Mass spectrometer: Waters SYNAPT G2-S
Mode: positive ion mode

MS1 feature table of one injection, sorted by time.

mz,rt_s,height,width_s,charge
306.093,79,5.2e2,28,-
298.148,79,4.7e2,17,-
415.134,79,4.6e2,5,-
284.111,80,2.1e3,26,-
309.110,80,2.0e3,22,-
143.041,80,1.4e3,15,-
315.104,80,8.0e2,31,-
303.137,81,1.0e3,12,-
249.134,81,7.9e2,18,-
198.133,81,7.9e2,12,-
337.142,81,5.7e2,18,-
267.132,81,4.9e2,10,-
439.106,81,4.9e2,10,-
226.069,83,1.5e3,20,-
321.167,83,6.4e2,18,-
306.043,83,4.6e2,10,-
212.104,84,2.1e3,5,-
273.094,84,7.9e2,21,-
248.103,84,6.6e2,8,-
152.082,85,8.2e2,40,-
151.123,85,7.6e2,17,-
389.158,85,6.9e2,25,-
299.953,85,5.1e2,11,-
211.131,85,5.1e2,14,-
276.084,85,5.0e2,13,-
121.065,86,2.5e3,5,-
170.093,86,1.8e3,8,-
455.073,86,1.7e3,8,-
374.121,86,1.4e3,11,-
216.064,86,6.8e2,14,-
138.092,86,6.6e2,10,-
253.153,86,5.6e2,15,-
158.118,86,5.2e2,10,-
327.178,86,5.1e2,10,-
305.089,87,2.3e3,23,-
417.118,87,2.1e3,8,-
425.157,87,2.0e3,28,1
197.103,87,1.3e3,23,-
358.147,87,8.4e2,10,-
336.105,87,7.0e2,14,-
229.120,87,6.8e2,34,-
370.961,87,6.7e2,16,-
439.102,87,6.0e2,9,-
166.072,87,5.7e2,9,-
192.138,87,5.0e2,22,-
297.145,88,2.5e3,37,-
119.035,88,2.1e3,12,-
324.059,88,2.1e3,15,-
329.157,88,1.6e3,10,-
270.077,88,1.6e3,25,-
186.088,88,1.2e3,16,-
270.095,88,1.1e3,22,-
301.126,88,1.1e3,24,-
246.023,88,1.1e3,13,-
227.101,88,9.8e2,17,-
200.106,88,9.6e2,14,-
234.086,88,9.3e2,5,-
326.139,88,9.1e2,7,-
310.147,88,8.0e2,32,-
285.076,88,8.0e2,14,-
297.168,88,7.1e2,26,-
174.092,88,5.6e2,23,-
359.168,88,5.6e2,22,-
150.066,88,5.1e2,25,-
207.149,88,4.9e2,7,-
423.143,88,4.7e2,10,-
283.123,88,4.6e2,11,-
286.108,88,4.6e2,13,-
166.123,89,2.6e3,9,-
230.139,89,2.1e3,14,1
210.077,89,1.7e3,10,-
211.108,89,1.0e3,10,-
212.165,89,9.8e2,9,-
235.133,89,9.7e2,14,-
163.076,89,9.1e2,6,-
313.137,89,8.4e2,12,-
168.079,89,8.3e2,6,-
230.093,89,7.7e2,13,-
248.127,89,7.6e2,11,-
246.112,89,7.2e2,27,-
279.094,89,6.9e2,29,-
149.096,89,6.8e2,18,-
216.103,89,6.7e2,21,-
316.121,89,6.5e2,14,-
254.140,89,6.5e2,11,-
194.129,89,6.3e2,8,-
192.065,89,5.9e2,7,-
243.135,89,5.9e2,10,-
176.108,89,5.7e2,16,-
303.143,89,5.6e2,9,-
178.098,89,5.1e2,26,-
232.154,89,5.0e2,16,-
216.136,89,4.7e2,12,-
265.121,89,4.5e2,6,-
458.472,90,2.3e3,32,-
147.092,90,1.8e3,12,-
287.146,90,1.5e3,21,-
326.197,90,1.1e3,10,-
207.115,90,9.6e2,11,-
228.099,90,8.4e2,14,-
243.099,90,8.3e2,10,-
152.034,90,8.0e2,24,-
195.102,90,8.0e2,9,-
308.086,90,7.8e2,11,-
219.116,90,7.4e2,14,-
181.086,90,6.8e2,28,-
260.186,90,6.7e2,20,-
284.092,90,6.6e2,35,-
317.215,90,6.3e2,18,-
191.120,90,6.2e2,21,-
272.113,90,5.1e2,11,-
222.150,90,4.8e2,6,-
149.061,90,4.8e2,12,-
154.052,90,4.7e2,8,-
205.120,90,4.6e2,9,-
122.024,91,2.5e3,11,-
372.238,91,2.4e3,12,1
208.096,91,1.7e3,13,-
284.331,91,1.2e3,22,-
143.082,91,1.0e3,14,-
212.130,91,8.2e2,9,-
245.128,91,8.0e2,6,-
208.134,91,7.4e2,13,-
167.070,91,7.1e2,14,-
193.121,91,6.8e2,22,-
251.103,91,6.8e2,16,-
198.112,91,6.6e2,15,-
200.128,91,6.2e2,19,-
191.107,91,6.2e2,12,-
135.080,91,6.1e2,12,-
126.022,91,5.8e2,29,-
211.144,91,5.6e2,18,-
200.109,91,5.5e2,10,-
332.116,91,5.4e2,19,-
360.148,91,5.3e2,10,-
178.123,91,5.3e2,14,-
171.114,91,5.3e2,7,-
144.032,91,5.0e2,7,-
186.124,91,5.0e2,18,-
223.144,91,5.0e2,19,-
170.045,91,4.7e2,15,-
514.534,92,2.6e3,24,-
244.118,92,2.5e3,12,1
132.102,92,2.2e3,8,-
143.031,92,2.1e3,14,-
611.184,92,1.4e3,27,-
137.107,92,1.2e3,15,-
224.128,92,1.1e3,11,-
150.112,92,1.1e3,8,-
173.092,92,1.0e3,13,-
215.103,92,6.9e2,16,-
229.155,92,6.9e2,13,-
237.150,92,6.6e2,15,-
412.143,92,6.0e2,17,-
283.076,92,5.8e2,23,-
186.149,92,5.5e2,14,-
761.218,92,5.2e2,16,-
195.150,92,4.6e2,7,-
242.139,92,4.5e2,13,-
133.044,93,1.8e3,6,-
486.503,93,1.5e3,24,1
248.150,93,1.3e3,15,-
122.048,93,1.1e3,22,-
138.055,93,1.0e3,16,-
143.073,93,8.0e2,10,-
154.061,93,7.2e2,15,-
140.035,93,6.5e2,16,-
189.128,93,5.9e2,17,-
208.170,93,5.9e2,19,-
273.075,93,4.9e2,15,-
265.115,93,4.7e2,9,-
135.117,93,4.7e2,17,-
186.113,93,4.6e2,13,-
316.212,94,2.6e3,15,-
210.186,94,2.6e3,7,-
135.092,94,1.6e3,6,-
190.087,94,1.3e3,10,-
146.118,94,8.9e2,10,-
200.165,94,8.5e2,22,-
283.106,94,7.6e2,9,-
148.112,94,6.8e2,13,-
163.112,94,4.9e2,32,-
303.120,94,4.9e2,10,-
167.071,94,4.8e2,7,-
362.369,95,1.1e3,19,-
515.538,95,1.0e3,29,-
451.162,95,7.1e2,4,-
834.240,96,7.7e2,18,-
239.106,96,5.5e2,22,-
109.101,96,5.3e2,23,-
163.123,97,1.3e3,8,-
240.269,97,1.2e3,18,-
170.118,97,1.2e3,12,-
188.129,97,5.3e2,11,-
169.061,97,5.0e2,21,-
152.022,99,9.3e2,21,-
124.039,99,7.5e2,32,-
196.057,100,1.3e3,26,-
106.029,100,1.1e3,21,-
297.122,100,9.6e2,25,-
170.129,100,4.8e2,12,-
289.047,102,1.2e3,31,-
459.475,102,9.1e2,21,-
119.061,102,7.0e2,12,-
185.069,102,6.4e2,8,-
159.092,102,6.2e2,10,-
164.107,103,7.5e2,12,-
224.017,103,5.8e2,17,-
169.134,104,1.9e3,6,-
212.034,104,8.0e2,21,-
124.024,104,7.3e2,25,-
126.091,104,6.6e2,7,-
305.085,104,5.4e2,9,-
136.048,105,1.4e3,28,-
159.092,105,1.1e3,6,-
687.201,105,6.7e2,20,-
229.065,105,6.2e2,31,-
193.133,106,1.8e3,10,-
184.133,106,9.0e2,4,-
152.066,106,5.4e2,11,-
291.046,107,5.5e2,30,-
833.234,107,5.2e2,17,-
181.134,108,1.2e3,9,-
293.029,108,4.6e2,24,-
178.134,109,7.4e2,10,-
121.076,109,6.3e2,10,-
152.107,110,1.6e3,43,-
139.123,110,1.4e3,9,-
180.150,110,5.9e2,6,-
280.090,111,5.7e2,31,-
520.340,115,1.3e3,7,1
243.100,115,1.1e3,13,-
115.063,115,8.6e2,29,-
331.072,115,7.0e2,20,-
315.094,115,6.7e2,12,-
228.127,115,6.4e2,29,-
350.086,115,5.9e2,12,-
428.151,115,5.5e2,15,-
486.499,116,5.7e2,9,-
188.074,117,2.1e3,7,1
206.046,117,1.7e3,28,-
520.337,117,1.2e3,9,1
496.338,117,9.8e2,10,-
245.095,117,7.8e2,10,-
124.076,118,1.2e3,11,-
141.102,118,6.7e2,28,-
271.104,119,5.9e2,12,-
112.112,120,2.5e3,6,1
331.070,120,7.0e2,17,-
128.107,120,5.7e2,8,-
301.141,120,4.9e2,15,-
392.189,120,4.6e2,8,-
315.091,120,4.6e2,6,-
479.070,122,7.5e2,26,1
118.122,123,2.4e3,6,-
115.086,123,5.3e2,5,-
127.071,123,4.6e2,25,-
339.140,124,4.6e2,10,-
167.118,125,1.3e3,20,-
138.091,125,1.1e3,5,-
397.070,125,9.1e2,16,-
515.536,125,9.1e2,34,-
210.087,125,7.4e2,9,-
489.100,125,7.1e2,22,-
371.166,125,7.0e2,14,-
495.044,125,6.1e2,20,-
464.098,125,4.7e2,13,-
128.082,126,1.0e3,7,-
211.107,126,8.7e2,14,-
122.060,126,8.4e2,11,-
448.119,126,8.1e2,12,-
123.092,126,8.0e2,10,-
229.119,126,7.9e2,9,-
145.133,126,6.5e2,10,-
192.087,126,6.4e2,19,-
262.164,126,5.3e2,4,-
220.082,126,4.7e2,16,-
135.092,127,2.6e3,9,-
154.072,127,1.8e3,8,-
182.081,127,1.1e3,15,-
244.154,127,1.1e3,7,-
242.112,127,9.8e2,7,-
148.076,127,8.9e2,32,-
381.092,127,8.0e2,21,-
126.077,127,7.2e2,6,-
165.066,127,6.8e2,16,-
224.029,127,6.0e2,11,-
309.048,127,5.6e2,10,-
184.108,127,5.5e2,8,-
268.153,127,5.4e2,27,-
218.012,127,5.4e2,21,-
301.125,127,5.3e2,6,-
296.064,127,4.8e2,32,-
158.129,127,4.7e2,10,-
161.071,127,4.6e2,19,-
227.139,128,2.1e3,7,-
336.069,128,1.9e3,10,-
134.060,128,1.6e3,7,-
216.101,128,9.4e2,9,-
242.103,128,7.5e2,13,-
278.136,128,7.4e2,8,-
515.208,128,7.2e2,5,-
194.117,128,6.8e2,15,-
293.074,128,6.6e2,10,-
106.065,128,6.0e2,13,-
202.048,128,5.7e2,10,-
128.028,128,5.7e2,17,-
445.110,128,5.6e2,20,-
231.112,128,5.2e2,24,-
240.123,128,5.2e2,18,-
264.038,128,4.6e2,9,-
149.060,129,1.6e3,7,-
246.133,129,1.5e3,19,-
320.096,129,1.3e3,9,-
266.137,129,1.3e3,12,-
252.159,129,1.1e3,17,-
194.081,129,1.1e3,19,-
251.137,129,9.0e2,8,-
149.096,129,8.7e2,19,-
248.090,129,8.3e2,15,-
205.097,129,8.2e2,24,-
252.120,129,7.9e2,16,-
248.063,129,7.8e2,13,-
184.097,129,6.8e2,17,-
262.056,129,6.3e2,9,-
120.081,129,6.3e2,14,-
214.107,129,5.9e2,28,-
439.098,129,5.4e2,14,-
202.097,129,5.2e2,27,-
404.112,129,5.2e2,10,-
289.116,129,5.2e2,10,-
193.097,129,4.9e2,24,-
133.051,129,4.6e2,11,-
125.107,131,2.5e3,9,-
610.182,131,2.4e3,80,-
167.069,131,1.6e3,13,-
208.071,131,1.5e3,14,-
557.066,131,1.4e3,14,-
270.094,131,1.3e3,13,-
167.056,131,1.2e3,12,-
255.074,131,1.2e3,14,-
415.099,131,1.1e3,8,-
319.126,131,9.2e2,12,-
280.095,131,8.5e2,11,-
163.042,131,8.3e2,13,-
445.114,131,7.8e2,13,-
409.182,131,7.7e2,13,-
272.094,131,7.4e2,22,-
419.049,131,6.6e2,13,-
328.212,131,6.3e2,18,-
203.036,131,6.2e2,6,-
171.114,131,6.2e2,12,-
487.504,131,6.0e2,12,-
305.302,131,5.8e2,19,-
222.112,131,5.6e2,16,-
292.152,131,5.5e2,13,-
269.110,131,5.2e2,17,-
388.393,131,5.1e2,32,-
210.112,131,4.9e2,30,-
310.162,131,4.9e2,16,-
286.069,131,4.8e2,12,-
295.151,131,4.6e2,17,-
301.212,132,2.4e3,17,1
313.031,132,2.3e3,10,-
238.105,132,2.2e3,12,-
152.056,132,2.2e3,21,-
202.107,132,2.0e3,11,-
269.076,132,1.8e3,12,-
130.086,132,1.7e3,26,-
179.118,132,1.7e3,15,-
372.237,132,1.7e3,19,-
264.121,132,1.4e3,9,-
187.123,132,1.4e3,27,-
374.252,132,1.4e3,15,-
185.129,132,1.3e3,6,-
298.114,132,1.2e3,20,-
174.091,132,1.1e3,18,-
209.102,132,9.4e2,21,-
100.076,132,9.0e2,14,-
313.070,132,8.8e2,20,-
203.110,132,8.7e2,10,-
326.037,132,8.7e2,15,-
541.092,132,8.6e2,15,-
261.096,132,8.2e2,10,-
425.157,132,7.9e2,11,-
399.126,132,7.8e2,13,-
209.129,132,7.7e2,29,-
250.143,132,7.7e2,15,-
133.076,132,7.6e2,8,-
326.195,132,7.0e2,8,-
168.102,132,7.0e2,15,-
121.040,132,6.6e2,24,-
248.127,132,6.5e2,9,-
281.051,132,6.3e2,14,-
187.108,132,5.7e2,25,-
138.050,132,5.7e2,22,-
163.111,132,5.5e2,18,-
293.135,132,5.4e2,12,-
330.227,132,5.4e2,19,-
464.095,132,5.4e2,12,-
